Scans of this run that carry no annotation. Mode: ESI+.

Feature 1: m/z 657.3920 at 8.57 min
133.0853:100 102.0661:67 124.0795:55 177.1125:36 146.0934:28 144.0761:22 166.0899:15 155.0984:15 117.0906:14 221.1373:12 188.1032:11 168.1065:11 356.2183:9 129.1015:9

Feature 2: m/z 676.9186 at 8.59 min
133.0853:100 384.2495:55 124.0798:51 177.1122:50 370.2335:49 329.1821:49 102.0663:47 146.0929:35 267.1696:33 483.3170:32 497.3328:31 253.1544:30 343.1974:27 187.1075:24

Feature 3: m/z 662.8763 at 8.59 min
133.0854:100 342.2021:66 124.0797:56 177.1123:55 102.0664:50 225.1234:46 146.0931:36 243.1344:32 314.2074:23 166.0900:23 155.0983:20 356.2184:19 221.1385:18 473.2420:18

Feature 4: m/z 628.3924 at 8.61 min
133.0852:100 124.0796:60 102.0663:58 177.1121:47 146.0928:40 155.0984:24 168.1071:19 221.1386:18 232.1286:17 188.1029:14 199.1257:14 166.0901:14 117.0899:13 144.0761:13

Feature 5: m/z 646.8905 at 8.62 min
133.0853:100 124.0798:56 177.1119:56 102.0664:55 342.2019:48 146.0932:42 225.1235:32 243.1343:24 155.0981:21 221.1383:21 455.2858:19 314.2076:19 166.0899:17 168.1069:16

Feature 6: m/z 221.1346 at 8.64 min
146.0611:100 191.0844:90 149.0229:77 105.0306:22 117.0576:19 147.0634:19 144.0815:19 132.0788:17 118.9198:17 105.0414:16 113.9609:15 95.0830:15 190.0759:15 189.0690:14

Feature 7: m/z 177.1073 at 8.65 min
130.0636:100 131.0697:84 117.0559:44 147.0966:36 103.0534:34 128.0633:28 121.0386:28 129.0701:27 159.0659:27 115.0549:26 116.0033:25 144.0411:23 135.0890:22 95.0468:21

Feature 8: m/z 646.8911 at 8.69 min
133.0853:100 342.2019:60 124.0798:55 102.0663:52 177.1122:51 225.1231:39 455.2865:31 243.1343:31 146.0928:30 155.0988:26 117.0906:22 314.2089:19 221.1387:19 166.0901:17

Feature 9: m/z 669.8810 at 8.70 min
133.0854:100 253.1555:86 370.2342:78 177.1126:58 124.0797:57 102.0662:56 271.1649:48 146.0934:41 665.8701:33 221.1382:30 117.0901:27 155.0992:26 144.0762:25 342.2392:24

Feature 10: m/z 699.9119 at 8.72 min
133.0854:100 177.1121:48 102.0663:37 384.2487:36 146.0931:33 124.0802:32 695.8959:30 117.0901:29 267.1704:28 155.0981:26 343.1978:23 221.1382:23 696.3970:22 144.0760:21

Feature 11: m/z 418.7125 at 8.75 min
119.0844:100 149.0228:75 120.0849:45 369.1772:29 107.0836:29 190.1229:26 100.1109:23 360.1749:21 95.0843:21 135.0798:20 318.6949:19 346.1819:19 135.1163:17 179.1186:17

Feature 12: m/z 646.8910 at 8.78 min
133.0852:100 124.0799:51 102.0663:48 177.1121:48 146.0931:36 144.0763:20 155.0985:19 117.0903:19 342.2022:19 221.1383:18 328.1868:18 166.0901:16 168.1066:15 157.1221:12

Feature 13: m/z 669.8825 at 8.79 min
133.0853:100 370.2338:78 124.0799:54 177.1124:52 102.0664:48 253.1548:42 146.0931:37 342.2387:33 144.0765:23 221.1387:22 271.1651:22 117.0903:21 501.2737:20 155.0984:20

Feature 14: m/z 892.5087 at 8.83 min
169.1336:100 120.0802:68 301.1544:64 197.1284:63 427.2916:58 413.2767:48 315.1699:47 448.2232:38 296.1962:38 333.1813:37 319.1651:36 183.1498:35 133.0847:34 466.2325:32

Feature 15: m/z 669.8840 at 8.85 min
370.2336:100 253.1546:78 271.1652:44 342.2386:34 501.2740:29 570.3289:24 371.2372:19 200.1282:17 669.8888:16 329.1818:15 570.8303:15 182.1175:13 143.1172:13 254.1573:11

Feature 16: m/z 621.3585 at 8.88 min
133.0852:100 253.1546:76 370.2332:66 102.0664:58 177.1123:57 124.0801:55 271.1654:36 146.0929:32 342.2390:29 200.1283:22 155.0985:20 501.2737:19 168.1067:18 521.8030:18

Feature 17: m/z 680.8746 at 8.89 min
680.8785:100 370.2333:93 384.2487:91 253.1549:87 133.0851:73 497.3334:64 343.1974:62 271.1652:53 267.1702:47 177.1122:43 102.0663:38 285.1808:37 342.2384:35 124.0798:35

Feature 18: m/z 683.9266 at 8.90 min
384.2490:100 680.8776:83 370.2337:76 253.1546:73 343.1975:65 267.1703:60 133.0854:56 497.3331:54 681.3781:54 271.1649:40 102.0659:39 329.1826:37 201.1231:37 124.0798:36

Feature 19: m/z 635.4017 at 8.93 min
133.0852:100 102.0662:62 177.1120:53 124.0798:52 146.0935:38 155.0986:24 117.0898:21 384.2467:21 221.1384:18 246.1449:18 166.0903:16 168.1077:14 267.1696:14 285.1802:12

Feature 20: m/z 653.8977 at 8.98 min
133.0854:100 356.2185:96 177.1123:58 124.0796:56 469.3023:52 102.0662:50 328.2227:40 200.1278:37 146.0929:35 129.1015:35 239.1391:34 117.0900:31 329.1820:26 554.3427:25

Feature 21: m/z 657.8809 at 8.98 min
133.0851:100 356.2179:78 177.1122:53 124.0797:51 102.0665:43 146.0934:32 469.3023:32 117.0900:29 328.2233:26 239.1391:25 129.1013:23 200.1284:23 221.1381:22 155.0982:21

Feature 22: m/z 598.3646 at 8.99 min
133.0853:100 102.0663:61 124.0798:60 177.1123:47 146.0930:33 155.0984:21 168.1066:18 221.1383:18 117.0904:17 144.0763:15 166.0901:13 99.0791:12 199.1250:11 188.1030:10

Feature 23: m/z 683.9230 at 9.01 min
133.0852:100 102.0662:61 124.0798:59 177.1124:48 146.0933:30 144.0762:22 166.0903:22 343.1974:16 117.0900:16 370.2335:15 157.1216:14 253.1552:13 99.0790:13 188.1033:12

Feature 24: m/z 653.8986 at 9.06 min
133.0851:100 124.0795:60 177.1122:53 102.0663:49 146.0932:36 221.1381:24 155.0984:21 117.0901:21 356.2179:20 166.0898:18 144.0763:18 168.1064:17 188.1030:15 99.0790:13

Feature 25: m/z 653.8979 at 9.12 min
356.2180:100 469.3016:53 328.2230:41 239.1390:32 200.1280:29 129.1014:28 554.3433:27 357.2215:20 653.9034:17 172.1333:16 554.8447:16 329.1826:16 257.1499:16 470.3053:14

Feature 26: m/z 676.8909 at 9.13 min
384.2487:100 267.1701:68 285.1810:37 356.2540:29 515.2900:28 570.3285:24 672.8757:23 214.1438:23 253.1543:23 676.8948:21 673.3776:18 385.2523:18 143.1170:18 370.2338:17

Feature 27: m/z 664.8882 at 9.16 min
664.8926:100 133.0849:75 356.2178:72 117.0899:46 565.3347:43 124.0799:42 146.0932:40 102.0664:34 200.1283:34 328.2231:34 469.3020:33 267.1704:33 565.8348:31 177.1125:30

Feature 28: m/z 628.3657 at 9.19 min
624.3718:100 625.3754:51 267.1699:40 384.2489:35 133.0849:31 285.1811:19 124.0796:16 102.0661:15 356.2541:14 232.1287:13 177.1121:13 253.1549:13 628.3679:12 626.3780:11

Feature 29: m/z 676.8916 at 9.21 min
384.2490:100 267.1700:75 285.1808:40 253.1549:31 356.2539:30 370.2332:30 515.2893:29 570.3289:27 676.8961:21 214.1437:21 329.1818:20 385.2520:20 143.1173:18 570.8297:17

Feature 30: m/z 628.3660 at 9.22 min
133.0850:100 384.2487:53 124.0797:53 177.1121:53 267.1702:48 102.0663:46 146.0933:42 624.3712:36 285.1799:27 117.0899:22 155.0980:20 232.1294:18 356.2550:18 628.3694:17

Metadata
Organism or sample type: Photorhabdus or Xenorhabdus
Mass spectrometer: impact
Preparation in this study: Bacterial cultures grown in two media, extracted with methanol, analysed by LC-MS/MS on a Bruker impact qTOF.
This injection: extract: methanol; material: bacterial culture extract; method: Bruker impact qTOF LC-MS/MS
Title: PhotoXeno Thai screen
Keywords: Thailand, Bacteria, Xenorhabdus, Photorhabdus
